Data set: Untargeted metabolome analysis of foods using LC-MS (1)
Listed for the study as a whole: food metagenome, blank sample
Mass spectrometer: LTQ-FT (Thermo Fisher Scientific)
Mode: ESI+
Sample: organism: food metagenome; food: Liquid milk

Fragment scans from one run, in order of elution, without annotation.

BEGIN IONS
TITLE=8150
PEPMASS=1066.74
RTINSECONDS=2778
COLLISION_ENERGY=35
482.4113 27
515.5196 22
612.4249 26
651.0416 20
745.6165 24
766.4574 31
792.3944 70
833.2635 23
864.5371 45
882.7804 52
912.8118 22
960.9583 29
979.7439 40
983.6097 20
1002.6025 40
1004.4119 20
1011.7892 100
1038.1992 29
1048.5844 88
1049.4133 50
1050.3723 33
1054.1404 25
END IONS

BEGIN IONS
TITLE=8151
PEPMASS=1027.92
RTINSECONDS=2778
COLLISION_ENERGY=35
462.1544 33
602.5425 8
736.8766 26
858.7654 35
945.5823 31
995.5616 20
1004.6923 100
1009.2102 50
1009.8430 49
1011.0044 54
END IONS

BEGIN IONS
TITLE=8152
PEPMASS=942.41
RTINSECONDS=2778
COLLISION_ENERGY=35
527.7216 31
576.9590 25
608.9129 16
674.7177 14
696.5512 27
697.1774 12
737.7059 14
762.2274 21
771.4843 11
818.6511 17
826.1331 26
842.5297 16
848.5585 22
867.6955 21
876.2242 52
892.2164 12
904.1705 22
914.3260 100
921.2819 13
922.1268 41
924.2939 26
926.0433 30
END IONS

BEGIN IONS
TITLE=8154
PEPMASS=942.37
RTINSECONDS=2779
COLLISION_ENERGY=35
587.4074 27
635.3769 30
732.1836 46
742.2510 26
754.3986 24
796.4849 38
814.4608 60
819.5379 52
827.5543 26
828.6172 68
832.2845 37
837.1973 37
840.5735 26
872.2840 54
885.0522 55
893.1516 75
897.6221 27
910.7193 100
914.2868 83
920.0574 26
923.8179 24
925.6870 90
END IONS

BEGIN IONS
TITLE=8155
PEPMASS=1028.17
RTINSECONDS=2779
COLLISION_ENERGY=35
448.0826 25
504.7777 76
515.6521 39
529.1976 27
590.5193 34
713.2761 24
752.6359 73
839.6375 49
846.5380 29
858.3790 33
956.6196 19
964.4935 31
965.6465 100
972.0684 33
978.7794 88
982.8311 61
984.4578 66
993.2333 20
994.6333 76
1009.4080 19
1010.4502 60
1011.3679 21
END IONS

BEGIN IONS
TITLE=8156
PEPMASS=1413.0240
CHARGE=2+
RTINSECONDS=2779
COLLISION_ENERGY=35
1502.4465 5
1740.1740 8
1863.1467 33
1871.6663 11
1888.4202 8
1899.8805 9
1923.1174 80
1926.1750 11
1967.3876 6
1968.3566 65
1969.1691 6
1976.3461 16
1979.7660 18
1981.5144 34
1982.2714 20
1985.2795 5
1988.0905 17
1989.0184 9
1989.7850 5
1993.8191 82
1995.1127 15
1999.1425 100
END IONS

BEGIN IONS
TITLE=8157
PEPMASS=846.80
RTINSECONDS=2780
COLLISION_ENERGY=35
470.4828 59
531.5419 29
550.3994 41
558.5265 38
570.6866 33
625.3260 69
682.4888 53
683.6231 29
722.2112 58
736.2224 49
737.2257 43
737.9442 94
743.5406 36
751.6169 66
764.0494 44
814.5874 33
819.0220 48
820.5352 100
825.9102 29
827.3574 80
828.9019 53
829.6919 78
END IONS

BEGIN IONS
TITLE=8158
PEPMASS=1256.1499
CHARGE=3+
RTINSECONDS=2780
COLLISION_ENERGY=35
1223.3123 10
1761.2140 8
1851.9586 19
1861.1246 9
1914.2538 12
1921.5336 12
1924.4783 40
1932.7303 17
1939.1505 19
1954.3075 9
1958.6530 14
1963.7843 100
1968.5101 92
1969.1560 13
1971.7931 27
1977.5284 12
1980.4301 9
1986.5071 17
1990.9514 10
1992.4467 10
1993.8967 8
1995.7596 11
END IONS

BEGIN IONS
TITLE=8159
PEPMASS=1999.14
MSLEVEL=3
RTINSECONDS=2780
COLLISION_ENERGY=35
1827.8169 5
1904.7532 26
1907.0603 8
1915.8196 6
1927.1931 64
1930.9805 5
1936.7527 7
1945.0081 6
1958.8635 21
1961.0183 23
1964.5208 5
1966.4441 6
1968.8699 7
1970.4500 9
1972.3130 5
1979.0842 27
1980.1946 5
1983.5085 5
1991.6111 9
1992.3342 57
1994.1555 100
1996.1331 15
END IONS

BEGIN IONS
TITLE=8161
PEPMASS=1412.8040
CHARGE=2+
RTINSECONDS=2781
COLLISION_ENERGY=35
1871.7047 10
1887.5715 5
1897.5634 3
1909.0272 5
1912.6730 3
1913.6936 6
1940.5013 6
1947.8341 3
1948.7668 6
1951.8580 37
1953.2576 3
1956.0094 11
1964.7059 100
1966.3800 7
1967.5135 3
1969.3912 3
1981.5554 15
1983.2179 43
1990.1741 53
1991.1843 5
1993.7738 23
1998.3225 4
END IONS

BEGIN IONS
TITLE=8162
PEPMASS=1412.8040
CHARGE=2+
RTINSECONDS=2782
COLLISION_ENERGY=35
1858.2161 57
1871.9241 58
1885.7449 100
1891.6176 15
1910.2408 21
1930.3381 7
1940.3206 7
1954.3402 65
1964.1696 12
1966.0433 98
1966.8025 43
1970.4288 13
1972.1628 40
1974.0359 100
1977.6624 13
1978.7170 40
1982.1740 10
1983.1901 53
1985.8942 7
1990.8000 40
1993.9329 13
1997.4835 17
END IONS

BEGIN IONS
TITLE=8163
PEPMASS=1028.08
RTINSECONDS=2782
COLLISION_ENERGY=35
430.8589 19
463.2198 72
683.4216 47
799.3787 14
861.0610 100
895.5232 72
1006.9194 33
1009.5106 32
1010.5618 30
END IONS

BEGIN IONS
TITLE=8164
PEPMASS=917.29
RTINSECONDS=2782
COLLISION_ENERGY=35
438.2882 20
546.1553 19
615.3049 41
670.4929 28
695.4810 22
750.9944 43
755.3911 43
761.9417 85
804.7855 27
829.4688 100
830.3236 33
833.0822 28
834.1801 25
842.8890 27
851.4811 19
862.9327 21
864.4214 36
880.9255 20
893.2720 47
899.6439 45
901.8583 36
903.9046 28
END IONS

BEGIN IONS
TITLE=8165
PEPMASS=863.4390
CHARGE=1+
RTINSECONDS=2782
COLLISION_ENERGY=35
326.1365 16
374.2433 6
378.9868 5
382.2242 4
396.9821 7
425.3664 5
445.3442 7
471.1458 14
473.2371 22
524.2520 10
542.3952 7
544.3503 6
548.3150 83
570.4014 7
613.4692 18
623.3790 9
641.3732 87
695.4283 32
760.5108 8
770.3250 8
788.4442 100
845.6562 5
END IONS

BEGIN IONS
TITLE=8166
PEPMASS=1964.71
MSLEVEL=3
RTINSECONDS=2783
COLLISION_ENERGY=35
1854.4951 4
1858.6597 3
1873.0002 4
1876.5225 6
1883.7603 4
1884.7625 7
1905.0400 4
1907.0322 4
1907.7668 53
1914.6609 4
1919.8423 9
1924.6711 5
1926.4939 25
1929.0293 4
1931.4958 100
1937.3582 7
1938.9167 8
1950.6423 22
1951.5308 3
1952.2856 13
1953.6729 5
1958.0828 22
END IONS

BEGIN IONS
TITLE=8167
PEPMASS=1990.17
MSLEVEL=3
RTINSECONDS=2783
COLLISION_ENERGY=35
1878.7769 4
1886.5994 16
1894.9150 4
1914.4810 48
1918.9180 7
1922.4846 3
1935.4065 7
1936.1533 96
1943.6997 3
1950.3403 68
1952.8086 100
1956.6096 6
1966.8538 9
1968.1655 45
1969.0183 13
1972.8083 4
1975.9338 6
1979.9290 13
1980.5627 4
1981.8625 12
1986.6653 6
1990.1982 9
END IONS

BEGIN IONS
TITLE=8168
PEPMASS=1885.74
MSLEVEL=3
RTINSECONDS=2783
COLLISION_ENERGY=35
1256.8184 2
1717.1136 1
1737.0515 5
1776.5756 1
1791.1195 1
1801.7289 10
1813.7533 1
1819.1266 9
1835.8197 7
1841.7809 3
1848.0182 29
1851.7592 2
1857.1788 7
1861.1110 9
1865.7100 1
1866.8470 100
1868.9336 1
1875.4254 2
1879.4459 3
1882.8431 3
END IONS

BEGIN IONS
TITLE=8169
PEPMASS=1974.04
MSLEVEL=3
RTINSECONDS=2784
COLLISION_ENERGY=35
1848.3193 77
1852.8518 44
1869.2002 72
1880.8699 32
1882.9329 17
1899.0945 14
1913.4192 52
1925.9885 22
1940.7314 24
1942.1707 32
1943.5173 70
1945.6213 33
1946.2900 39
1948.9475 95
1949.5652 30
1958.1663 20
1958.9207 15
1959.6538 100
1962.8079 18
1965.1580 22
1966.1428 13
1966.9495 14
END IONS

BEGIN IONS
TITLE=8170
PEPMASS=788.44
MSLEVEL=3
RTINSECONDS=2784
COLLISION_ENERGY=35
326.2553 13
357.9636 8
382.1484 12
425.4660 12
427.3893 17
452.7797 9
471.2321 52
517.4153 10
526.0916 12
542.2566 14
544.1262 16
562.3932 16
570.2037 25
623.3011 9
646.3490 29
671.3099 46
673.5109 17
689.4677 23
717.2960 16
743.4857 10
760.4485 96
770.5122 100
END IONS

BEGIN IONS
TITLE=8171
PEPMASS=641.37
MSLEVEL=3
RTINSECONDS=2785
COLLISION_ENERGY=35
227.2107 21
245.3672 7
326.2060 23
382.0854 29
387.0933 8
397.2165 42
415.0695 14
425.3364 20
453.1113 24
455.3528 7
471.2910 27
496.2535 14
498.2731 11
499.2439 11
524.2518 71
526.2125 16
542.4408 10
595.4612 8
605.5035 10
613.4568 100
622.7393 13
623.5261 99
END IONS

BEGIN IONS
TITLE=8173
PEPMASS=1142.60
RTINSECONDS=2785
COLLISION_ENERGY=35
583.4493 11
655.4479 11
709.5935 12
774.3003 8
791.6329 10
845.5210 28
888.2096 9
941.3235 10
980.1705 9
985.2457 12
1011.6533 15
1019.7666 12
1020.5186 32
1021.3049 100
1022.1831 10
1033.3757 7
1078.3274 31
1079.2822 10
1088.7959 8
1099.9111 19
1122.0659 12
1133.7064 10
END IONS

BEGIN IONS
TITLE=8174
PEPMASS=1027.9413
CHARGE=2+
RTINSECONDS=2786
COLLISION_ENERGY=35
1775.2479 12
1839.4241 52
1871.0914 15
1899.0460 7
1905.3376 10
1930.7670 12
1936.9557 6
1943.5958 43
1944.6921 11
1952.5535 28
1964.9081 18
1968.9904 9
1971.1326 8
1972.0062 32
1973.8199 8
1975.3746 11
1979.7389 7
1984.9149 9
1986.3788 100
1994.8341 23
1996.4358 10
1999.5245 26
END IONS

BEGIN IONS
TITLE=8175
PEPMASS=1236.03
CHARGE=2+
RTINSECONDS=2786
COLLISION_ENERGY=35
1142.9200 10
1211.7063 10
1339.0776 12
1415.3928 15
1839.4612 17
1861.0021 16
1876.0175 23
1931.3333 38
1932.3387 29
1935.5315 19
1940.0530 100
1946.3318 32
1949.8812 37
1955.4301 52
1961.5104 29
1975.5929 11
1978.0856 20
1979.6561 48
1988.1627 17
1988.9205 26
1996.0377 65
1997.9557 20
END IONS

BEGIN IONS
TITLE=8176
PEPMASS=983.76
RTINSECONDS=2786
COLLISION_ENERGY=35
490.3768 7
730.9083 8
742.3081 10
776.3933 5
781.7444 5
863.9723 6
884.6547 7
887.5975 5
895.6051 5
913.0420 11
937.1102 21
937.8484 8
940.0563 7
941.5608 10
943.2174 5
951.4568 8
953.7676 5
955.7007 100
958.3419 8
959.5360 31
960.6097 8
966.7552 10
END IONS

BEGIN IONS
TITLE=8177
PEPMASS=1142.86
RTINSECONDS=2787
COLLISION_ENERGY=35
453.3536 15
494.4259 8
583.4592 8
668.4913 12
873.4454 11
907.4485 6
910.6616 7
927.2373 10
985.5718 9
989.8463 18
992.9476 12
1012.6687 8
1020.7727 100
1021.6370 43
1037.2766 8
1040.9182 6
1045.5114 10
1076.9932 7
1098.0957 9
1099.1924 10
1114.0348 40
1120.3667 7
END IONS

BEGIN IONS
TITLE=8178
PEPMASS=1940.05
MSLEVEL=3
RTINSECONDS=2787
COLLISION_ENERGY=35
1760.8081 8
1771.6033 3
1783.3784 3
1791.9993 18
1805.6404 3
1835.1184 9
1848.1074 45
1850.7820 2
1858.5237 3
1870.1340 11
1872.8943 2
1874.4158 10
1878.6428 16
1891.6863 4
1898.3828 3
1901.1448 3
1919.0574 7
1923.3770 9
1925.3557 100
1928.2361 49
1930.4077 30
1931.5410 4
END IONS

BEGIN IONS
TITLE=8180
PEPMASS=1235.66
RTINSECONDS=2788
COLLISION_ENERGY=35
492.3497 53
674.4615 26
777.0669 52
916.0499 55
943.7992 49
1020.6724 57
1049.5867 68
1056.8176 23
1099.9055 91
1107.8555 11
1132.2186 85
1160.1702 56
1165.5879 100
1191.5033 80
END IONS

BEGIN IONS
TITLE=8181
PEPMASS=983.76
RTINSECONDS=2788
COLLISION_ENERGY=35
698.2507 3
837.1932 5
839.7241 2
858.6161 3
867.8221 5
876.0234 6
883.3289 2
884.5150 27
909.2998 2
927.2462 3
933.8784 6
937.3885 5
939.3108 7
940.2550 4
946.4180 5
950.1467 2
953.7469 5
955.6927 100
956.7590 8
964.9438 9
966.0007 3
966.6838 6
END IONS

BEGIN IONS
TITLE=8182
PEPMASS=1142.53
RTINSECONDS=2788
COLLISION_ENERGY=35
614.4426 10
616.8003 17
789.1068 20
799.6979 12
824.5139 14
845.6688 9
855.0854 13
871.6310 9
908.7026 9
985.6792 17
1010.9780 24
1012.1443 22
1020.5135 43
1021.1830 100
1023.9290 13
1030.2957 10
1045.4585 13
1066.9226 9
1078.2025 26
1079.3915 9
1087.3138 13
1125.1158 15
END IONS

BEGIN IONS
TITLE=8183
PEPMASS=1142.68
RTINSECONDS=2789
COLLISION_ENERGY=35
583.3394 11
599.9094 4
673.4050 5
691.5297 4
872.6094 4
908.4504 11
911.8853 8
946.4314 7
972.7761 5
985.9478 11
1012.0874 13
1016.0830 8
1019.7722 7
1020.8804 100
1021.7605 13
1023.6604 5
1045.7434 5
1053.7441 4
1078.6029 8
1097.0128 11
1107.5149 8
1125.6575 19
END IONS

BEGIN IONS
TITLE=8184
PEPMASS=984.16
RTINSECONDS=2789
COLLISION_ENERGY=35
441.1902 5
547.9924 10
633.0486 8
731.1853 12
731.8254 7
742.4971 8
800.0801 6
821.1827 5
864.4862 51
898.7395 14
913.2816 22
934.1014 6
937.4926 46
938.1808 7
941.5643 87
955.2085 12
955.8834 52
956.7227 7
957.7876 9
960.1741 100
962.6375 6
963.5121 7
END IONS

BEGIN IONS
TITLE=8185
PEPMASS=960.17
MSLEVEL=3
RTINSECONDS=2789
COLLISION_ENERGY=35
533.6403 9
567.2894 10
574.4207 60
708.3575 16
768.0866 8
790.7786 7
860.1412 12
864.3967 71
887.2102 14
888.1309 42
895.6464 61
905.3503 23
928.2222 27
933.1492 21
936.9161 100
938.2239 39
END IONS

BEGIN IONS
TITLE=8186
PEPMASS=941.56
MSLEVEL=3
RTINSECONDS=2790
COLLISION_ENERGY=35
534.2798 24
556.3259 16
638.4590 9
731.1645 18
732.2830 13
836.0789 42
837.1181 28
839.8156 18
843.1614 8
854.1909 37
858.8473 87
864.4077 25
891.2501 26
913.1547 100
916.8189 75
918.5562 64
925.7778 45
END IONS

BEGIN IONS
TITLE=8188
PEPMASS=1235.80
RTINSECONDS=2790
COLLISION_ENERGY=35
544.6902 6
725.4282 4
761.7551 8
815.5031 11
893.2444 19
905.8096 4
927.9265 3
997.2976 7
1032.8419 4
1093.5424 6
1105.8202 7
1123.2834 4
1127.7341 4
1137.2372 4
1142.2920 100
1151.0157 5
1165.7866 24
1168.7711 3
1184.7568 6
1191.9611 17
1203.3079 14
1222.6989 13
END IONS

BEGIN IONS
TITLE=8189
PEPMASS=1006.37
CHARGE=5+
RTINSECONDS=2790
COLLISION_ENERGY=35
989.3497 7
1887.4982 29
1902.0265 39
1907.2814 19
1924.7963 8
1943.6788 11
1947.8069 69
1952.5432 58
1956.1732 10
1958.6427 6
1964.7877 33
1967.4066 18
1968.2015 86
1971.2628 100
1974.1888 9
1978.3241 20
1984.3519 9
1985.5782 7
1992.5984 43
1994.8855 15
1997.9388 13
1999.9451 9
END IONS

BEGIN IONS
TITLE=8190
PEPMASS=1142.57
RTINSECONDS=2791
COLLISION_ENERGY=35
435.3013 8
583.2957 9
597.3281 6
622.4742 6
691.5335 7
714.8107 12
756.1575 7
810.5156 9
908.9785 6
909.5970 8
926.4590 8
954.9408 13
956.0458 12
985.5322 20
1007.0549 15
1011.7280 9
1020.7277 100
1021.6450 17
1045.6302 9
1064.3306 11
1088.3662 6
1121.4742 18
END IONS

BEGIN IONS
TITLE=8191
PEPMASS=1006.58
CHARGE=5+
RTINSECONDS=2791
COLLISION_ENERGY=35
851.7668 8
926.1984 8
1047.9968 11
1916.6537 11
1932.2699 33
1940.3158 27
1949.6320 11
1959.9132 24
1961.7653 14
1963.5236 10
1964.6954 28
1971.0134 8
1974.3035 33
1979.5282 100
1981.7611 7
1984.0675 8
1989.4486 15
1990.7247 21
1991.7117 12
1994.1915 10
1994.9480 9
1999.6619 19
END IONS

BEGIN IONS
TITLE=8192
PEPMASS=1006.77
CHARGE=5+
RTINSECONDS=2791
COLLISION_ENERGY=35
1253.9274 12
1846.7108 13
1871.5868 56
1901.9846 26
1904.0837 22
1906.7279 12
1916.0247 22
1921.4786 18
1934.4005 17
1940.0243 70
1955.3455 18
1956.7878 34
1963.5748 14
1970.7136 10
1976.1801 50
1982.8933 38
1984.3793 18
1994.3590 14
1996.0320 40
1997.5144 15
1998.1671 100
1999.7238 10
END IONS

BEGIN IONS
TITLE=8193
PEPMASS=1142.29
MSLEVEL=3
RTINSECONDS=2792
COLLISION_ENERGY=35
453.0162 9
456.2322 8
842.1665 6
907.9626 8
930.8842 6
946.9116 15
953.9904 8
973.9374 7
983.7390 8
985.0675 19
1001.6996 8
1006.7588 14
1020.7856 100
1021.6252 7
1039.5740 13
1045.4380 19
1053.2987 10
1060.7374 8
1078.2803 37
1094.3391 17
1094.9476 15
1133.1753 12
END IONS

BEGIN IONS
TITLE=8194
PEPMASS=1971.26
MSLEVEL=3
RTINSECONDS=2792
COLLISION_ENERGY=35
1813.4653 22
1850.1685 12
1881.1069 15
1882.1799 14
1890.1741 13
1900.8235 51
1903.9856 11
1913.2371 88
1918.6824 11
1919.4849 16
1920.5178 22
1921.9097 9
1932.7244 100
1937.4163 11
1941.3152 14
1949.6240 17
1952.8357 9
1953.9758 30
1956.0813 50
1959.9167 9
1961.7502 9
1967.9724 24
END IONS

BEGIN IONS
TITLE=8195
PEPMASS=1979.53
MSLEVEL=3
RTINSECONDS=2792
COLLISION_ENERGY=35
1850.2305 6
1853.7234 9
1880.5083 6
1900.7898 4
1922.7700 74
1928.3538 5
1930.7224 6
1937.3853 9
1946.2561 9
1947.5466 8
1948.3169 48
1956.9543 6
1958.3738 80
1959.2161 9
1962.3604 57
1964.3794 100
1967.7258 33
1970.4280 9
1971.6936 10
1973.4094 6
1975.1160 10
1976.7715 13
END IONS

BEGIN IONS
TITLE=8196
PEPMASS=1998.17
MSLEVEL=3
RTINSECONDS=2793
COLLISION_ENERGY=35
1828.9329 19
1875.6602 31
1910.6477 28
1918.9705 40
1922.6301 13
1926.2581 19
1941.4958 26
1950.1914 11
1957.0144 21
1957.7200 11
1958.4460 13
1964.0867 28
1964.8335 12
1967.6501 18
1977.3564 10
1979.2913 21
1980.8135 10
1982.0364 28
1984.8938 46
1986.1995 15
1988.7097 100
1991.9241 37
END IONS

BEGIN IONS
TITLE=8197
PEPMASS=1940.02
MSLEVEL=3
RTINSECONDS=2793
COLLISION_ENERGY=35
914.5160 3
1798.3259 7
1813.8752 2
1825.4565 18
1840.2864 2
1856.4023 4
1866.9331 35
1873.2109 2
1877.3552 11
1881.9719 5
1883.1162 3
1885.9792 12
1890.7068 6
1891.9666 2
1900.6982 20
1904.2107 3
1906.8010 3
1922.6389 9
1924.1069 4
1931.3777 2
1934.4312 100
1935.9827 3
END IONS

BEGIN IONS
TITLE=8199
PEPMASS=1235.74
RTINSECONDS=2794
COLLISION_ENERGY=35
762.0884 7
815.7763 9
893.4727 32
997.8567 5
1032.3335 6
1040.8335 7
1093.6628 6
1099.5742 13
1100.1970 6
1105.6710 31
1106.3896 9
1132.1428 25
1133.4397 6
1137.4415 11
1142.1536 100
1142.8634 36
1159.7335 8
1165.6858 38
1191.9580 17
1193.0635 30
1203.2755 9
1222.7078 22
END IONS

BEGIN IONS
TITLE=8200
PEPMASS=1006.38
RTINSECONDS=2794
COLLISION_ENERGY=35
456.7952 26
648.6917 33
722.5065 26
736.5035 29
764.7234 36
773.1323 50
783.7371 27
795.2852 54
824.4304 30
849.6245 23
850.3606 34
871.8259 36
881.6558 59
904.6855 46
921.5304 23
948.3190 39
970.4913 58
979.8181 28
988.4819 63
989.3650 100
990.3936 38
997.1423 66
END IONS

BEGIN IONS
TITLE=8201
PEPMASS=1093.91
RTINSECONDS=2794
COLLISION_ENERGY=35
393.1157 15
441.4039 20
546.4039 27
597.5863 16
640.4937 19
705.3472 15
736.9634 13
836.5745 25
847.5195 50
864.4608 38
881.7172 27
932.8944 31
960.6089 30
972.4573 23
977.6365 31
995.6252 100
1007.9744 27
1026.9221 39
1034.8625 18
1060.4331 47
1076.8462 72
1077.6211 46
END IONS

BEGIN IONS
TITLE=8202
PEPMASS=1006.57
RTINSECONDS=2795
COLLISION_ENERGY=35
574.4547 13
672.6550 25
683.7895 18
719.2083 18
775.3210 13
796.5985 21
799.2468 36
875.7629 20
876.5166 17
881.6991 38
892.7528 25
898.3420 14
921.5929 30
940.4695 29
941.7186 54
960.2202 22
969.9283 100
977.3499 20
982.9994 76
983.9661 73
988.4895 28
989.4868 41
END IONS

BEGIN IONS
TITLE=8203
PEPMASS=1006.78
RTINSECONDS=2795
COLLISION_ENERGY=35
580.4564 14
605.8958 33
635.3625 12
665.7207 41
694.6442 17
742.4626 17
781.6410 44
788.9589 46
840.8940 19
876.0828 18
881.8035 40
893.4934 12
901.6332 10
914.6544 51
922.5482 15
960.1277 24
960.7996 50
982.7457 100
989.5721 39
990.6210 14
995.0654 33
997.4775 75
END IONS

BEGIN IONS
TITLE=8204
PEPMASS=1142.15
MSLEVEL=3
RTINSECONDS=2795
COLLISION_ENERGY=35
441.1496 6
583.3952 8
828.7372 6
845.7711 4
867.3835 5
870.0830 6
908.7881 4
909.4358 6
919.8215 7
924.7903 14
976.7085 5
1001.6614 10
1020.5129 100
1021.2983 8
1045.5750 7
1049.7797 8
1053.2775 5
1078.1458 28
1088.7136 5
1093.7793 14
1098.5408 11
1114.7102 5
END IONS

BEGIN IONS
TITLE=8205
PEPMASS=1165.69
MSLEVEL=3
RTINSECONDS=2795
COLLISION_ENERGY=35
354.2033 100
515.3508 59
772.4498 100
END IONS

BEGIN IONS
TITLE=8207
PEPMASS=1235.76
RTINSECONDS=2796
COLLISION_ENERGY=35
761.9918 10
815.5074 6
893.3788 14
927.1276 5
953.2368 4
997.5907 6
1032.7986 10
1055.5046 5
1088.7443 3
1094.7012 3
1099.8279 16
1100.6199 3
1105.8596 16
1132.0310 12
1136.9524 3
1142.4126 100
1165.9325 24
1191.6941 10
1192.4736 10
1193.2935 4
1203.2463 15
1222.7450 15
END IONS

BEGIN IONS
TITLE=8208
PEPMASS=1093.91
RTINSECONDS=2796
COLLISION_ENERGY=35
441.1173 9
531.9717 9
620.3525 11
625.4604 7
637.4581 17
654.5736 12
685.4717 9
819.6254 15
821.8590 9
836.6987 12
847.6392 38
864.6722 37
886.0343 13
898.6155 20
936.7681 15
960.9111 13
977.6653 8
995.8062 100
1007.6256 15
1045.1379 14
1050.4796 15
1077.8191 15
END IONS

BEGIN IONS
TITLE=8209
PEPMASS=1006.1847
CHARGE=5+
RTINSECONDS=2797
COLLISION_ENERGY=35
1862.3002 9
1871.0125 24
1900.6589 21
1911.9125 7
1924.3458 11
1927.3514 24
1944.2816 14
1951.5863 14
1952.6532 11
1956.6571 15
1959.8191 23
1960.5839 7
1963.6526 77
1967.8489 10
1970.6721 26
1973.4099 8
1976.5652 33
1979.6804 9
1982.0310 32
1988.3280 100
1989.8479 10
1993.3434 19
END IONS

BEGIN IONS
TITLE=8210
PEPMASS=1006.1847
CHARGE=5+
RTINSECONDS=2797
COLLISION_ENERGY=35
941.3109 6
960.2913 8
969.5018 11
982.7583 29
1072.2209 15
1104.3286 9
1116.4849 8
1147.1506 9
1189.5646 10
1775.1471 15
1915.2209 27
1955.5148 11
1963.6957 18
1965.1976 88
1967.7898 13
1971.9255 82
1977.8636 15
1981.6610 9
1987.9562 15
1989.5457 100
1997.0690 6
1998.1647 49
END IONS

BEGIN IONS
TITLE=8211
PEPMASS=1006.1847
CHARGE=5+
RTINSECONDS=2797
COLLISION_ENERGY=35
982.8220 23
984.3186 16
1072.2456 10
1147.4219 13
1189.8745 15
1200.0626 17
1865.6588 56
1887.3298 13
1913.1067 17
1923.7303 21
1935.3627 15
1937.3688 13
1943.2086 17
1956.0033 13
1981.3448 15
1982.8536 71
1988.2019 18
1989.1400 34
1991.2430 21
1992.0941 100
1994.4667 19
1995.5007 73
END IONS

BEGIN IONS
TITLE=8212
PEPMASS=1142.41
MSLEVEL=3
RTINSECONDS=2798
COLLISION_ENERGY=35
395.2754 8
455.0934 19
494.5034 4
542.4903 16
583.4830 3
678.6430 25
774.2521 5
819.6625 34
1020.7677 100
1045.1294 14
1093.8799 5
1124.0171 21
END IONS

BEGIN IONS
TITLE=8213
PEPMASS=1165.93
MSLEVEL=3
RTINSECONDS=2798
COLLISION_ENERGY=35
577.4294 52
751.5513 33
812.8527 17
859.7997 69
1055.3298 100
1152.2522 65
END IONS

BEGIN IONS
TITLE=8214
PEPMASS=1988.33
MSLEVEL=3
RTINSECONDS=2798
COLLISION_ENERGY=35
1817.0503 7
1837.1113 11
1886.4700 8
1893.7080 12
1900.3206 23
1902.1555 17
1917.4749 7
1919.5552 21
1921.2148 12
1923.7590 9
1930.6763 17
1932.2939 10
1940.9648 23
1950.6194 12
1954.4521 17
1964.7000 13
1966.7925 100
1970.9395 11
1971.8967 56
1978.9836 58
1981.5103 8
1984.6299 12
END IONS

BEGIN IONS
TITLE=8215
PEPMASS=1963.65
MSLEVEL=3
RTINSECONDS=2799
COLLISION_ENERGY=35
1863.5994 9
1869.0400 4
1873.9304 3
1874.7769 9
1894.0776 9
1908.0608 4
1912.8274 5
1914.4773 38
1919.3381 3
1923.4397 10
1928.4856 4
1931.5151 4
1933.8435 43
1939.1990 11
1945.0688 6
1945.9346 3
1948.2581 17
1951.9963 100
1952.9722 35
1954.4639 11
1957.8713 11
1961.0000 9
END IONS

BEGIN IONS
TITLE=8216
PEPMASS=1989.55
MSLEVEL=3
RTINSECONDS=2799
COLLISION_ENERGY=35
1867.0298 4
1900.6028 23
1905.9238 12
1917.0200 12
1922.6167 7
1923.5264 4
1924.5730 11
1925.4202 9
1928.9304 8
1929.9563 5
1931.0784 6
1936.7598 100
1947.9202 5
1951.1707 16
1957.1594 16
1962.7366 5
1963.8823 40
1968.0742 4
1972.1760 21
1975.8318 5
1978.1960 8
1986.2957 11
END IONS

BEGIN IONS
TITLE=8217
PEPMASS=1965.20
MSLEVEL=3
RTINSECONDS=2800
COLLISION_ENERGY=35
785.4998 10
1837.3064 7
1841.4001 9
1847.8633 6
1866.8577 13
1868.6938 6
1882.3745 35
1906.2615 8
1909.4072 22
1928.4585 44
1934.1187 7
1937.8035 6
1939.9460 6
1945.4182 15
1947.0383 22
1950.3889 100
1951.3777 70
1954.0503 8
1954.9297 6
1958.7395 11
1959.9226 8
1961.4929 13
END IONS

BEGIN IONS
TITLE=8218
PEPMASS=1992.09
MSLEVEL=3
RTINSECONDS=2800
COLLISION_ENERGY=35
1805.6211 19
1854.3179 15
1912.0459 18
1912.7043 25
1920.8127 11
1922.5867 9
1926.9436 28
1929.2891 100
1940.0549 22
1949.0098 13
1949.7327 15
1954.4653 11
1962.6750 17
1964.4299 38
1965.2351 80
1966.0591 12
1969.1843 12
1974.5554 10
1975.8110 44
1978.3545 10
1984.1704 37
1988.3125 10
END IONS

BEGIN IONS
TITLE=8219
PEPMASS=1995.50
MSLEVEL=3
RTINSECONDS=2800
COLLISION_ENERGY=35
1811.7917 31
1874.1865 11
1900.2417 9
1922.4656 13
1927.5898 15
1941.0415 17
1942.3137 6
1945.1274 6
1947.6843 6
1961.7737 6
1962.9744 27
1963.8933 12
1969.1101 23
1970.0618 45
1975.6648 10
1978.6384 9
1982.1614 8
1985.8306 7
1987.3826 8
1988.2385 6
1990.5149 14
1992.3523 100
END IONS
